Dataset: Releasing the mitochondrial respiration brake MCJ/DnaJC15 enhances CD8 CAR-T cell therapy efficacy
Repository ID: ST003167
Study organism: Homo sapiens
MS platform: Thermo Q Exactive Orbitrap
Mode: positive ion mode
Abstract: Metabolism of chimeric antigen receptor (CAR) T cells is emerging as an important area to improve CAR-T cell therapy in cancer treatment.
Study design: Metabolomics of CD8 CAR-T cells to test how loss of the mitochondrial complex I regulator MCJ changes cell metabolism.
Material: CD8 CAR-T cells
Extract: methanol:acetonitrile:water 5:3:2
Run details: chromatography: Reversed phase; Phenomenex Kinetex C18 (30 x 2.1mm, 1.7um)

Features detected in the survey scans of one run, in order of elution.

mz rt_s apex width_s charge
482.405 51 1.1e5 2 1
438.379 51 9.7e4 2 1
526.431 51 8.6e4 2 1
570.457 51 6.6e4 2 1
450.379 51 2.9e4 5 -
443.334 51 2.9e4 4 -
503.334 51 2.0e4 2 -
459.308 51 2.0e4 4 -
547.360 51 1.9e4 2 -
394.353 52 7.6e4 3 -
355.282 52 5.4e4 2 -
377.326 52 3.7e4 3 -
399.308 52 2.6e4 3 -
350.326 52 2.1e4 4 -
415.282 52 2.0e4 2 -
869.560 53 3.5e4 6 1
146.972 53 2.3e4 6 -
842.541 53 1.9e4 8 -
643.527 53 1.4e4 7 -
183.024 53 1.2e4 6 -
260.949 53 1.4e4 10 -
496.420 54 1.5e5 2 -
584.473 54 1.2e5 2 -
452.394 54 9.5e4 2 -
553.389 54 7.9e4 2 1
408.368 54 6.5e4 2 -
750.407 54 2.0e4 3 -
329.324 54 1.7e4 6 -
262.040 54 1.2e4 3 -
146.974 54 1.5e5 4 -
685.203 54 1.4e5 4 -
686.201 54 1.2e5 5 1
531.407 54 1.2e5 2 1
522.436 54 1.1e5 1 -
569.363 54 6.0e4 2 -
748.617 54 5.8e4 3 -
356.352 54 4.6e4 3 -
789.468 54 3.7e4 5 -
787.606 54 3.7e4 3 -
84.732 54 2.9e4 6 -
617.511 54 2.8e4 4 -
693.614 54 2.7e4 6 -
354.337 54 2.7e4 2 -
90.065 54 2.4e4 3 -
483.316 54 2.3e4 4 -
732.553 54 2.3e4 2 -
773.494 54 2.2e4 6 -
520.509 54 2.2e4 4 -
378.265 54 2.1e4 5 -
90.091 54 2.0e4 6 -
742.571 54 1.9e4 3 -
150.103 54 1.9e4 2 -
502.375 54 1.9e4 4 -
417.216 54 1.9e4 7 -
207.074 54 1.9e4 4 -
356.316 54 1.9e4 7 -
310.021 54 1.8e4 3 -
796.620 54 1.8e4 4 -
802.631 54 1.8e4 6 -
839.633 54 1.8e4 7 -
368.425 54 1.8e4 2 -
936.544 54 1.8e4 4 -
173.107 54 1.8e4 6 -
315.178 54 1.7e4 6 -
798.539 54 1.7e4 5 -
173.043 54 1.7e4 2 -
449.323 54 1.7e4 8 -
822.636 54 1.6e4 4 -
209.095 54 1.6e4 7 -
128.082 54 1.5e4 9 -
397.081 54 1.5e4 7 -
326.305 54 1.5e4 3 -
270.315 54 1.5e4 4 -
271.115 54 1.5e4 6 -
150.077 54 1.5e4 8 -
313.274 54 1.5e4 3 -
270.242 54 1.4e4 6 -
165.002 54 1.4e4 6 -
200.902 54 1.4e4 7 -
434.312 54 1.3e4 8 -
131.962 54 3.0e4 4 -
193.986 54 2.9e4 5 -
136.048 54 1.3e4 2 -
774.599 55 8.9e4 2 1
730.570 55 7.2e4 2 -
132.003 55 4.6e4 5 -
186.009 55 3.4e4 2 -
895.569 55 3.2e4 3 -
794.603 55 2.3e4 4 -
798.600 55 2.0e4 6 -
316.087 55 2.0e4 2 -
770.601 55 2.0e4 5 -
149.071 55 1.8e4 2 -
762.219 55 1.6e4 3 -
220.947 55 1.4e4 4 -
144.974 55 7.5e4 4 -
154.142 55 1.1e4 6 -
258.933 55 2.1e4 7 -
121.974 56 3.9e4 5 -
369.351 56 2.2e4 2 -
332.156 56 1.6e4 8 -
297.076 56 1.1e4 4 -
894.628 56 1.0e4 3 -
146.975 56 1.2e5 3 -
144.969 56 3.9e4 5 -
144.965 56 3.7e4 3 -
302.114 56 3.5e4 5 -
541.261 56 3.3e4 3 -
104.103 56 3.3e4 3 -
705.132 56 2.8e4 4 -
84.064 56 2.7e4 3 -
783.571 56 2.6e4 6 -
183.092 56 2.5e4 6 -
123.971 56 2.3e4 6 -
198.862 56 2.2e4 6 -
133.960 56 2.1e4 5 -
578.771 56 2.0e4 2 -
146.964 56 1.9e4 4 -
281.116 56 1.9e4 7 -
302.925 56 1.6e4 2 -
476.306 56 1.4e4 2 -
614.810 56 1.4e4 4 -
90.513 56 1.2e4 5 -
341.029 56 1.1e4 3 -
893.624 57 1.7e4 7 -
180.138 57 1.4e4 6 -
475.325 57 1.3e4 3 -
239.222 58 1.1e4 3 -
292.845 58 8.6e3 3 -
138.906 58 1.5e4 4 -
450.352 59 1.8e4 7 -
375.214 59 1.8e4 6 -
160.087 59 1.6e4 3 -
750.407 59 1.4e4 3 -
